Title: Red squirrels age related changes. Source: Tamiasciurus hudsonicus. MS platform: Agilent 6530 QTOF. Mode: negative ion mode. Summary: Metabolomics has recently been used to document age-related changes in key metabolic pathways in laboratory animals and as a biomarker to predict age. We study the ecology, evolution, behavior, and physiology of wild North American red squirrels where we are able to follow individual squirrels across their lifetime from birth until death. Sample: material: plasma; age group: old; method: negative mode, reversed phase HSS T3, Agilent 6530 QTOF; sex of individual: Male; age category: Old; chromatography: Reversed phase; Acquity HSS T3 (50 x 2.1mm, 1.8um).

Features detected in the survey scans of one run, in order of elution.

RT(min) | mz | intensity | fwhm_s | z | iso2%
4.93 | 261.043 | 2.6e3 | 8 | - | -
4.94 | 447.077 | 2.6e3 | 8 | - | -
4.94 | 303.924 | 2.6e3 | 9 | - | -
4.94 | 189.075 | 2.0e3 | 10 | - | -
4.95 | 308.008 | 2.5e3 | 10 | - | -
4.96 | 398.903 | 1.8e3 | 10 | - | -
4.97 | 529.109 | 2.8e3 | 5 | 1 | -
4.98 | 175.060 | 2.6e3 | 12 | - | -
4.99 | 160.842 | 9.6e3 | 36 | - | -
4.99 | 162.839 | 8.1e3 | 27 | - | -
5.02 | 369.083 | 2.9e3 | 5 | 1 | -
5.04 | 343.102 | 1.7e3 | 9 | - | -
5.05 | 323.134 | 4.5e3 | 5 | - | -
5.06 | 121.029 | 3.4e3 | 5 | - | -
5.13 | 313.093 | 2.4e3 | 8 | - | -
5.15 | 231.033 | 1.9e3 | 8 | - | -
5.17 | 137.024 | 8.0e3 | 11 | 1 | -
5.17 | 315.096 | 6.2e3 | 10 | 1 | -
5.17 | 128.035 | 1.8e3 | 7 | - | -
5.18 | 222.076 | 3.1e3 | 7 | - | -
5.19 | 355.068 | 7.6e3 | 5 | 1 | -
5.28 | 325.058 | 2.0e3 | 5 | - | -
5.33 | 196.061 | 2.3e3 | 7 | - | -
5.34 | 261.104 | 4.3e3 | 5 | 1 | -
5.34 | 259.108 | 3.1e3 | 5 | - | -
5.37 | 107.050 | 9.5e3 | 8 | 1 | -
5.37 | 197.039 | 3.0e3 | 6 | - | -
5.37 | 219.027 | 3.5e3 | 8 | - | -
5.42 | 175.097 | 7.3e3 | 9 | 1 | -
5.42 | 230.103 | 2.0e3 | 9 | - | -
5.43 | 152.037 | 3.4e3 | 5 | - | -
5.45 | 197.019 | 4.2e3 | 7 | - | -
5.46 | 297.065 | 4.8e3 | 5 | 1 | -
5.46 | 201.077 | 3.4e3 | 5 | - | -
5.46 | 261.903 | 2.3e3 | 7 | - | -
5.47 | 194.996 | 5.8e3 | 6 | 1 | -
5.47 | 262.909 | 2.8e3 | 7 | - | -
5.47 | 264.906 | 1.9e3 | 6 | - | -
5.47 | 258.994 | 1.7e3 | 4 | - | -
5.47 | 266.997 | 2.4e3 | 8 | - | -
